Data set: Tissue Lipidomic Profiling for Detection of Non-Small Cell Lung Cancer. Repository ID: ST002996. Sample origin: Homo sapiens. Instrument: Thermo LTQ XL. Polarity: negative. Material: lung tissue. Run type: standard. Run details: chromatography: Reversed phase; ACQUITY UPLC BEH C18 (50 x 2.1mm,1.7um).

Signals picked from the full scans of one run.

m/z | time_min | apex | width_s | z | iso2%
173.8299 | 10.94 | 1.7e4 | 20 | - | -
223.0099 | 10.94 | 1.5e4 | 43 | - | -
192.0038 | 10.94 | 1.4e4 | 27 | - | -
119.0001 | 10.94 | 1.4e4 | 23 | - | -
254.0313 | 10.94 | 1.2e4 | 11 | - | -
179.0197 | 10.96 | 1.7e4 | 14 | - | -
139.9974 | 10.96 | 1.4e4 | 37 | - | -
226.9651 | 10.96 | 1.0e4 | 13 | - | -
180.9806 | 10.98 | 2.1e4 | 11 | - | -
217.9876 | 10.98 | 1.9e4 | 16 | - | -
228.7977 | 10.98 | 1.7e4 | 13 | - | -
195.8540 | 10.98 | 1.6e4 | 13 | - | -
136.0024 | 10.98 | 1.5e4 | 43 | - | -
308.9337 | 10.98 | 1.3e4 | 8 | - | -
176.0340 | 10.98 | 1.2e4 | 11 | - | -
147.0549 | 10.98 | 1.2e4 | 17 | - | -
204.9923 | 10.98 | 1.2e4 | 27 | - | -
150.0182 | 11.00 | 2.0e4 | 244 | - | -
314.8329 | 11.00 | 2.0e4 | 132 | - | -
176.0452 | 11.00 | 1.8e4 | 73 | - | -
221.0812 | 11.02 | 1.5e4 | 25 | - | -
193.0503 | 11.02 | 1.5e4 | 8 | - | -
219.0146 | 11.02 | 1.4e4 | 23 | - | -
328.9758 | 11.02 | 1.3e4 | 13 | - | -
184.8885 | 11.04 | 1.9e4 | 94 | - | -
186.0045 | 11.04 | 1.7e4 | 83 | - | -
175.0610 | 11.04 | 1.4e4 | 9 | - | -
133.0028 | 11.04 | 1.1e4 | 16 | - | -
222.8771 | 11.06 | 2.0e4 | 75 | - | -
257.9587 | 11.06 | 1.4e4 | 8 | - | -
165.9047 | 11.06 | 1.3e4 | 15 | - | -
138.0545 | 11.06 | 1.2e4 | 8 | - | -
574.3223 | 11.06 | 1.1e4 | 8 | - | -
177.0543 | 11.08 | 1.3e4 | 12 | - | -
243.1957 | 11.10 | 1.1e4 | 11 | - | -
253.0107 | 11.10 | 1.1e4 | 6 | - | -
240.9995 | 11.12 | 1.7e4 | 143 | - | -
177.0292 | 11.14 | 1.6e4 | 43 | - | -
211.0965 | 11.16 | 1.7e4 | 91 | - | -
266.9513 | 11.16 | 1.4e4 | 14 | - | -
189.0293 | 11.16 | 1.3e4 | 44 | - | -
253.1438 | 11.16 | 1.3e4 | 7 | - | -
159.0550 | 11.16 | 1.2e4 | 8 | - | -
471.9824 | 11.16 | 1.0e4 | 13 | - | -
149.0342 | 11.18 | 2.0e4 | 313 | - | -
257.1751 | 11.18 | 1.6e4 | 52 | - | -
156.0651 | 11.18 | 1.4e4 | 8 | - | -
199.0249 | 11.18 | 1.4e4 | 8 | - | -
165.0544 | 11.18 | 1.3e4 | 18 | - | -
218.9702 | 11.18 | 1.2e4 | 12 | - | -
334.9391 | 11.18 | 1.2e4 | 15 | - | -
250.1441 | 11.18 | 1.1e4 | 17 | - | -
221.0301 | 11.20 | 2.1e4 | 100 | - | -
136.8901 | 11.20 | 1.6e4 | 12 | - | -
724.5001 | 11.20 | 1.1e4 | 10 | - | -
407.1682 | 11.20 | 1.0e4 | 16 | - | -
392.9290 | 11.20 | 9.5e3 | 8 | - | -
699.4979 | 11.22 | 2.2e4 | 19 | - | -
281.2479 | 11.22 | 1.8e4 | 249 | - | -
243.0152 | 11.22 | 1.6e4 | 98 | - | -
328.9758 | 11.22 | 1.5e4 | 9 | - | -
813.4706 | 11.22 | 1.3e4 | 27 | - | -
149.9867 | 11.24 | 1.4e4 | 27 | - | -
186.8867 | 11.24 | 1.1e4 | 7 | - | -
204.9879 | 11.24 | 8.9e3 | 8 | - | -
184.0504 | 11.26 | 2.1e4 | 83 | - | -
149.0454 | 11.26 | 1.4e4 | 14 | - | -
216.0043 | 11.26 | 1.1e4 | 11 | - | -
154.0244 | 11.26 | 1.0e4 | 12 | - | -
200.1281 | 11.26 | 9.6e3 | 12 | - | -
247.0353 | 11.26 | 9.2e3 | 8 | - | -
129.9689 | 11.28 | 1.4e4 | 29 | - | -
165.0292 | 11.28 | 1.3e4 | 35 | - | -
189.8877 | 11.28 | 1.3e4 | 13 | - | -
308.9339 | 11.28 | 1.2e4 | 11 | - | -
176.0340 | 11.28 | 1.2e4 | 13 | - | -
125.9947 | 11.28 | 1.2e4 | 27 | - | -
184.9491 | 11.28 | 1.1e4 | 8 | - | -
280.9378 | 11.30 | 1.6e4 | 52 | - | -
306.9186 | 11.30 | 1.5e4 | 29 | - | -
188.0453 | 11.30 | 1.5e4 | 9 | - | -
149.9817 | 11.30 | 1.3e4 | 23 | - | -
236.0280 | 11.32 | 1.8e4 | 50 | - | -
175.0136 | 11.32 | 1.4e4 | 6 | - | -
211.0610 | 11.32 | 1.2e4 | 14 | - | -
171.8329 | 11.32 | 1.2e4 | 15 | - | -
221.1537 | 11.34 | 1.8e4 | 126 | - | -
204.0291 | 11.34 | 1.6e4 | 32 | - | -
311.2012 | 11.34 | 1.4e4 | 23 | - | -
204.9922 | 11.34 | 1.0e4 | 10 | - | -
166.0397 | 11.34 | 9.4e3 | 14 | - | -
156.0652 | 11.36 | 1.7e4 | 12 | - | -
159.9776 | 11.36 | 1.4e4 | 26 | - | -
200.0562 | 11.36 | 1.4e4 | 30 | - | -
168.0295 | 11.36 | 1.3e4 | 12 | - | -
193.0502 | 11.36 | 1.1e4 | 11 | - | -
186.0660 | 11.36 | 1.1e4 | 10 | - | -
220.9644 | 11.36 | 9.6e3 | 11 | - | -
161.8927 | 11.38 | 2.0e4 | 67 | - | -
226.9651 | 11.38 | 1.8e4 | 14 | - | -
215.0915 | 11.38 | 1.8e4 | 23 | - | -
186.0126 | 11.38 | 1.3e4 | 48 | - | -
298.9566 | 11.38 | 1.2e4 | 57 | - | -
249.1488 | 11.40 | 1.6e4 | 66 | - | -
127.8957 | 11.40 | 1.3e4 | 38 | - | -
228.7978 | 11.40 | 1.1e4 | 14 | - | -
180.8592 | 11.40 | 1.0e4 | 13 | - | -
179.0197 | 11.42 | 1.6e4 | 16 | - | -
243.1788 | 11.42 | 1.4e4 | 14 | - | -
220.8765 | 11.42 | 1.3e4 | 14 | - | -
114.9882 | 11.42 | 9.9e3 | 20 | - | -
143.0346 | 11.44 | 2.4e4 | 18 | - | -
197.8067 | 11.44 | 1.9e4 | 11 | - | -
192.0040 | 11.44 | 1.1e4 | 10 | - | -
125.0592 | 11.44 | 8.6e3 | 10 | - | -
414.9113 | 11.46 | 1.2e4 | 14 | - | -
164.8347 | 11.46 | 1.1e4 | 10 | - | -
209.0815 | 11.46 | 1.1e4 | 13 | - | -
212.8809 | 11.46 | 9.9e3 | 12 | - | -
214.1438 | 11.48 | 1.9e4 | 468 | - | -
160.0390 | 11.48 | 1.3e4 | 17 | - | -
111.0435 | 11.48 | 1.2e4 | 7 | - | -
208.0613 | 11.48 | 1.0e4 | 7 | - | -
223.0969 | 11.48 | 1.0e4 | 7 | - | -
157.0394 | 11.50 | 2.0e4 | 10 | - | -
231.9829 | 11.50 | 1.3e4 | 21 | - | -
138.0294 | 11.50 | 1.2e4 | 8 | - | -
209.9756 | 11.50 | 1.2e4 | 10 | - | -
180.0035 | 11.52 | 1.8e4 | 83 | - | -
199.1328 | 11.52 | 1.3e4 | 15 | - | -
233.1021 | 11.52 | 1.3e4 | 35 | - | -
143.0347 | 11.54 | 2.4e4 | 11 | - | -
175.0137 | 11.54 | 1.3e4 | 11 | - | -
138.0545 | 11.54 | 1.1e4 | 13 | - | -
124.0388 | 11.56 | 1.6e4 | 99 | - | -
136.8901 | 11.56 | 1.5e4 | 35 | - | -
252.9936 | 11.56 | 1.4e4 | 33 | - | -
168.0554 | 11.56 | 1.4e4 | 25 | - | -
191.0339 | 11.56 | 1.3e4 | 13 | - | -
219.9829 | 11.56 | 1.2e4 | 30 | - | -
471.9821 | 11.58 | 1.4e4 | 7 | - | -
142.0032 | 11.58 | 1.2e4 | 21 | - | -
255.0154 | 11.58 | 1.2e4 | 17 | - | -
210.0767 | 11.58 | 1.2e4 | 38 | - | -
165.0292 | 11.58 | 1.2e4 | 10 | - | -
493.2411 | 11.60 | 1.6e4 | 62 | - | -
257.9590 | 11.60 | 1.5e4 | 13 | - | -
648.9129 | 11.60 | 1.5e4 | 8 | - | -
473.3057 | 11.60 | 1.1e4 | 8 | - | -
153.0542 | 11.62 | 1.5e4 | 91 | - | -
164.0452 | 11.62 | 1.5e4 | 24 | - | -
220.9780 | 11.62 | 1.2e4 | 29 | - | -
267.1961 | 11.62 | 1.0e4 | 19 | - | -
699.4971 | 11.64 | 1.7e4 | 26 | - | -
184.9491 | 11.64 | 1.4e4 | 15 | - | -
309.2066 | 11.64 | 1.1e4 | 14 | - | -
249.9998 | 11.64 | 1.0e4 | 14 | - | -
188.0997 | 11.66 | 1.6e4 | 48 | - | -
440.9107 | 11.66 | 1.5e4 | 25 | - | -
325.2169 | 11.66 | 1.5e4 | 33 | - | -
177.0907 | 11.66 | 1.4e4 | 18 | - | -
266.9514 | 11.66 | 1.4e4 | 17 | - | -
176.0339 | 11.66 | 1.3e4 | 21 | - | -
247.0354 | 11.66 | 1.3e4 | 17 | - | -
647.4650 | 11.66 | 1.1e4 | 13 | - | -
243.1230 | 11.66 | 9.9e3 | 14 | - | -
226.0359 | 11.68 | 1.8e4 | 132 | - | -
161.0343 | 11.68 | 1.7e4 | 195 | - | -
209.0455 | 11.68 | 1.6e4 | 48 | - | -
210.8829 | 11.68 | 1.5e4 | 19 | - | -
178.0497 | 11.68 | 1.5e4 | 11 | - | -
338.1970 | 11.68 | 1.3e4 | 14 | - | -
239.1280 | 11.70 | 1.6e4 | 124 | - | -
729.4737 | 11.70 | 1.6e4 | 29 | - | -
170.0176 | 11.70 | 1.4e4 | 23 | - | -
180.9881 | 11.70 | 1.1e4 | 15 | - | -
231.0150 | 11.71 | 1.7e4 | 95 | - | -
204.0290 | 11.71 | 1.5e4 | 12 | - | -
204.9923 | 11.71 | 1.2e4 | 57 | - | -
254.9752 | 11.71 | 1.1e4 | 12 | - | -
243.1957 | 11.73 | 1.8e4 | 12 | - | -
110.0231 | 11.73 | 1.8e4 | 245 | - | -
149.0454 | 11.73 | 1.5e4 | 15 | - | -
127.9973 | 11.73 | 1.3e4 | 8 | - | -
209.0813 | 11.73 | 1.3e4 | 14 | - | -
192.8891 | 11.73 | 9.9e3 | 5 | - | -
180.9806 | 11.73 | 9.7e3 | 10 | - | -
211.1329 | 11.75 | 1.6e4 | 10 | - | -
280.9823 | 11.75 | 1.5e4 | 13 | - | -
165.0544 | 11.75 | 1.4e4 | 33 | - | -
283.2636 | 11.75 | 1.4e4 | 26 | - | -
165.9047 | 11.77 | 9.9e3 | 7 | - | -
224.9984 | 11.77 | 9.1e3 | 11 | - | -
298.9566 | 11.79 | 1.5e4 | 26 | - | -
210.0408 | 11.79 | 1.3e4 | 20 | - | -
135.0549 | 11.81 | 1.4e4 | 11 | - | -
471.9823 | 11.81 | 1.3e4 | 42 | - | -
136.0024 | 11.81 | 1.2e4 | 29 | - | -
147.0549 | 11.81 | 1.2e4 | 35 | - | -
231.9829 | 11.81 | 1.2e4 | 7 | - | -
211.0608 | 11.81 | 9.2e3 | 10 | - | -
150.0010 | 11.85 | 2.2e4 | 21 | - | -
215.0915 | 11.85 | 1.6e4 | 51 | - | -
114.0181 | 11.85 | 1.4e4 | 27 | - | -
328.9757 | 11.85 | 1.4e4 | 18 | - | -
574.3219 | 11.85 | 1.4e4 | 32 | - | -
392.9295 | 11.85 | 1.1e4 | 11 | - | -
198.9655 | 11.85 | 1.1e4 | 11 | - | -
184.9491 | 11.85 | 1.0e4 | 7 | - | -
209.9756 | 11.85 | 9.6e3 | 10 | - | -
206.0196 | 11.87 | 1.7e4 | 60 | - | -
191.0199 | 11.87 | 1.6e4 | 50 | - | -
177.0907 | 11.87 | 1.3e4 | 11 | - | -
460.3298 | 11.87 | 1.2e4 | 16 | - | -
178.0497 | 11.87 | 1.1e4 | 8 | - | -
112.9808 | 11.89 | 1.5e4 | 23 | - | -
243.0152 | 11.89 | 1.3e4 | 19 | - | -
146.8970 | 11.89 | 1.1e4 | 8 | - | -
139.9974 | 11.91 | 1.5e4 | 44 | - | -
111.0435 | 11.91 | 1.2e4 | 7 | - | -
118.0282 | 11.93 | 1.7e4 | 46 | - | -
180.9881 | 11.93 | 1.3e4 | 14 | - | -
141.0901 | 11.93 | 1.3e4 | 32 | - | -
219.8776 | 11.93 | 1.3e4 | 35 | - | -
231.9830 | 11.93 | 1.3e4 | 29 | - | -
338.1969 | 11.93 | 1.2e4 | 19 | - | -
156.9796 | 11.93 | 1.2e4 | 11 | - | -
164.0452 | 11.95 | 1.6e4 | 87 | - | -
149.9865 | 11.95 | 1.3e4 | 7 | - | -
125.9947 | 11.95 | 1.3e4 | 25 | - | -
216.8785 | 11.95 | 1.2e4 | 20 | - | -
514.8921 | 11.97 | 2.0e4 | 100 | - | -
154.0396 | 11.97 | 2.0e4 | 11 | - | -
699.4977 | 11.97 | 1.6e4 | 15 | - | -
184.0610 | 11.97 | 1.6e4 | 12 | - | -
201.0406 | 11.97 | 1.6e4 | 50 | - | -
308.9338 | 11.97 | 1.4e4 | 13 | - | -
228.7977 | 11.97 | 1.3e4 | 6 | - | -
127.9973 | 11.97 | 1.2e4 | 13 | - | -
289.0549 | 11.99 | 1.7e4 | 37 | - | -
129.9688 | 11.99 | 1.5e4 | 80 | - | -
252.9935 | 11.99 | 1.3e4 | 23 | - | -
147.0297 | 11.99 | 1.3e4 | 26 | - | -
171.8329 | 11.99 | 1.1e4 | 7 | - | -
211.0965 | 12.01 | 1.7e4 | 25 | - | -
192.0038 | 12.01 | 1.6e4 | 25 | - | -
383.3161 | 12.01 | 1.4e4 | 44 | - | -
199.0250 | 12.01 | 1.3e4 | 29 | - | -
133.0028 | 12.01 | 1.1e4 | 17 | - | -
226.0360 | 12.03 | 1.9e4 | 95 | - | -
158.8917 | 12.03 | 1.7e4 | 120 | - | -
188.9929 | 12.03 | 1.7e4 | 133 | - | -
211.1329 | 12.03 | 1.6e4 | 48 | - | -
168.0292 | 12.03 | 1.5e4 | 34 | - | -
223.0967 | 12.03 | 1.4e4 | 15 | - | -
219.0145 | 12.03 | 1.3e4 | 43 | - | -
243.1787 | 12.03 | 1.3e4 | 12 | - | -
164.8348 | 12.03 | 1.2e4 | 12 | - | -
168.0038 | 12.03 | 1.2e4 | 29 | - | -
200.1281 | 12.03 | 1.1e4 | 15 | - | -
125.8985 | 12.05 | 2.2e4 | 13 | - | -
186.9966 | 12.05 | 1.8e4 | 290 | - | -
184.9491 | 12.05 | 1.7e4 | 23 | - | -
328.9756 | 12.05 | 1.6e4 | 17 | - | -
161.0230 | 12.05 | 1.5e4 | 14 | - | -
162.0659 | 12.05 | 1.3e4 | 17 | - | -
226.9650 | 12.05 | 1.3e4 | 17 | - | -
127.0749 | 12.07 | 2.1e4 | 179 | - | -
252.0882 | 12.07 | 1.9e4 | 69 | - | -
186.8868 | 12.07 | 1.3e4 | 17 | - | -
368.2670 | 12.07 | 1.3e4 | 6 | - | -
266.9514 | 12.09 | 1.6e4 | 33 | - | -
168.0554 | 12.09 | 1.5e4 | 32 | - | -
204.0291 | 12.09 | 1.4e4 | 21 | - | -
189.0293 | 12.11 | 1.6e4 | 68 | - | -
219.9829 | 12.11 | 1.6e4 | 24 | - | -
308.9834 | 12.11 | 1.2e4 | 9 | - | -
233.1021 | 12.11 | 9.8e3 | 14 | - | -
217.0256 | 12.13 | 1.8e4 | 88 | - | -
102.0081 | 12.13 | 1.7e4 | 122 | - | -
165.0292 | 12.13 | 1.3e4 | 30 | - | -
199.0610 | 12.15 | 2.2e4 | 105 | - | -
255.8215 | 12.15 | 2.0e4 | 54 | - | -
225.1122 | 12.15 | 1.9e4 | 126 | - | -
156.0651 | 12.15 | 1.4e4 | 11 | - | -
306.9185 | 12.15 | 1.4e4 | 33 | - | -
227.0916 | 12.15 | 1.2e4 | 33 | - | -
188.0452 | 12.15 | 1.1e4 | 12 | - | -
193.0352 | 12.15 | 9.7e3 | 7 | - | -
217.9877 | 12.17 | 1.8e4 | 42 | - | -
138.0545 | 12.17 | 1.2e4 | 36 | - | -
236.0204 | 12.17 | 9.4e3 | 8 | - | -
280.9379 | 12.19 | 1.4e4 | 17 | - | -
176.0340 | 12.19 | 1.1e4 | 30 | - | -
213.0763 | 12.19 | 1.1e4 | 12 | - | -
114.9882 | 12.21 | 2.0e4 | 36 | - | -
131.0350 | 12.21 | 1.9e4 | 27 | - | -
173.8300 | 12.21 | 1.4e4 | 41 | - | -
414.9117 | 12.21 | 1.3e4 | 13 | - | -
191.0340 | 12.21 | 1.1e4 | 45 | - | -
221.0300 | 12.23 | 2.3e4 | 43 | - | -
161.8842 | 12.23 | 1.1e4 | 19 | - | -
271.1908 | 12.23 | 1.1e4 | 8 | - | -
243.1958 | 12.23 | 1.1e4 | 18 | - | -
127.8957 | 12.23 | 1.1e4 | 7 | - | -
190.0247 | 12.23 | 9.5e3 | 10 | - | -
156.0295 | 12.23 | 8.9e3 | 11 | - | -
307.9362 | 12.25 | 2.0e4 | 11 | - | -
193.0502 | 12.25 | 1.8e4 | 11 | - | -
118.0282 | 12.25 | 1.5e4 | 83 | - | -
255.1595 | 12.25 | 1.4e4 | 13 | - | -
241.1437 | 12.25 | 1.4e4 | 14 | - | -
266.0386 | 12.25 | 9.8e3 | 8 | - | -
295.9654 | 12.27 | 1.8e4 | 167 | - | -
168.0293 | 12.27 | 1.7e4 | 31 | - | -
139.9974 | 12.27 | 1.4e4 | 11 | - | -
142.0032 | 12.27 | 1.3e4 | 11 | - | -
210.0406 | 12.27 | 1.2e4 | 8 | - | -
104.0238 | 12.29 | 2.1e4 | 120 | - | -
325.2167 | 12.29 | 1.3e4 | 18 | - | -
180.8584 | 12.29 | 1.2e4 | 12 | - | -
126.0293 | 12.31 | 1.6e4 | 43 | - | -
209.0811 | 12.31 | 1.5e4 | 12 | - | -
151.0498 | 12.31 | 1.2e4 | 20 | - | -
366.9105 | 12.33 | 2.2e4 | 105 | - | -
178.0245 | 12.33 | 1.6e4 | 62 | - | -
222.0269 | 12.33 | 1.5e4 | 33 | - | -
191.0199 | 12.33 | 1.4e4 | 21 | - | -
260.9315 | 12.35 | 1.4e4 | 6 | - | -
309.2065 | 12.37 | 1.4e4 | 29 | - | -
211.8814 | 12.37 | 1.1e4 | 11 | - | -
197.8068 | 12.39 | 2.4e4 | 11 | - | -
125.8716 | 12.39 | 2.0e4 | 39 | - | -
186.0125 | 12.39 | 1.4e4 | 39 | - | -
146.9951 | 12.41 | 1.2e4 | 20 | - | -
157.8707 | 12.41 | 1.2e4 | 16 | - | -
143.0344 | 12.43 | 2.4e4 | 23 | - | -
158.8917 | 12.43 | 1.8e4 | 62 | - | -
217.0473 | 12.43 | 1.6e4 | 66 | - | -
159.9776 | 12.43 | 1.4e4 | 20 | - | -
178.0496 | 12.43 | 1.3e4 | 12 | - | -
164.8348 | 12.43 | 1.2e4 | 7 | - | -
331.1057 | 12.43 | 1.1e4 | 20 | - | -
154.0495 | 12.47 | 1.9e4 | 120 | - | -
307.9366 | 12.47 | 1.4e4 | 5 | - | -
219.0146 | 12.47 | 1.2e4 | 19 | - | -
180.9805 | 12.47 | 9.3e3 | 13 | - | -
186.0045 | 12.49 | 1.9e4 | 66 | - | -
150.0294 | 12.49 | 1.8e4 | 116 | - | -
184.0503 | 12.49 | 1.7e4 | 41 | - | -
201.0759 | 12.49 | 1.5e4 | 54 | - | -
280.9824 | 12.49 | 1.3e4 | 27 | - | -
243.1958 | 12.49 | 9.9e3 | 11 | - | -
125.8985 | 12.51 | 2.3e4 | 19 | - | -
222.8772 | 12.51 | 1.7e4 | 99 | - | -
182.9873 | 12.51 | 1.4e4 | 9 | - | -
702.5157 | 12.51 | 1.2e4 | 29 | - | -
176.0452 | 12.53 | 1.8e4 | 63 | - | -
112.9799 | 12.53 | 1.7e4 | 19 | - | -
164.8941 | 12.53 | 1.7e4 | 144 | - | -
165.0544 | 12.53 | 1.6e4 | 54 | - | -
102.0081 | 12.53 | 1.4e4 | 29 | - | -
241.1438 | 12.53 | 1.4e4 | 10 | - | -
243.1787 | 12.53 | 1.4e4 | 14 | - | -
255.1595 | 12.55 | 1.6e4 | 32 | - | -
149.9818 | 12.55 | 1.5e4 | 83 | - | -
142.0032 | 12.55 | 1.3e4 | 23 | - | -
263.1648 | 12.55 | 1.0e4 | 12 | - | -
114.9882 | 12.55 | 9.2e3 | 11 | - | -
257.9584 | 12.57 | 2.1e4 | 23 | - | -
209.0455 | 12.57 | 1.4e4 | 23 | - | -
699.4981 | 12.57 | 1.3e4 | 23 | - | -
160.0250 | 12.57 | 1.1e4 | 11 | - | -
180.8598 | 12.57 | 1.0e4 | 11 | - | -
221.1173 | 12.57 | 1.0e4 | 5 | - | -
328.9757 | 12.59 | 1.3e4 | 12 | - | -
202.0357 | 12.59 | 1.1e4 | 10 | - | -
224.9983 | 12.59 | 1.1e4 | 12 | - | -
208.0611 | 12.59 | 1.1e4 | 7 | - | -
138.0282 | 12.59 | 9.5e3 | 8 | - | -
136.8901 | 12.61 | 1.8e4 | 33 | - | -
298.9566 | 12.61 | 1.6e4 | 42 | - | -
260.7712 | 12.61 | 1.6e4 | 15 | - | -
184.0610 | 12.61 | 1.5e4 | 52 | - | -
257.1751 | 12.61 | 1.4e4 | 25 | - | -
177.0908 | 12.61 | 1.4e4 | 52 | - | -
220.9781 | 12.61 | 1.0e4 | 8 | - | -
188.0997 | 12.61 | 9.3e3 | 10 | - | -
174.0296 | 12.63 | 1.7e4 | 81 | - | -
423.3263 | 12.63 | 1.5e4 | 92 | - | -
112.9809 | 12.63 | 1.5e4 | 10 | - | -
250.1441 | 12.63 | 1.4e4 | 73 | - | -
221.0813 | 12.63 | 1.3e4 | 14 | - | -
514.8922 | 12.63 | 1.3e4 | 32 | - | -
325.2168 | 12.65 | 1.4e4 | 12 | - | -
141.0905 | 12.65 | 1.3e4 | 55 | - | -
146.8970 | 12.65 | 1.1e4 | 11 | - | -
225.1487 | 12.65 | 9.2e3 | 10 | - | -
205.8386 | 12.67 | 2.4e4 | 42 | - | -
195.8097 | 12.67 | 2.1e4 | 8 | - | -
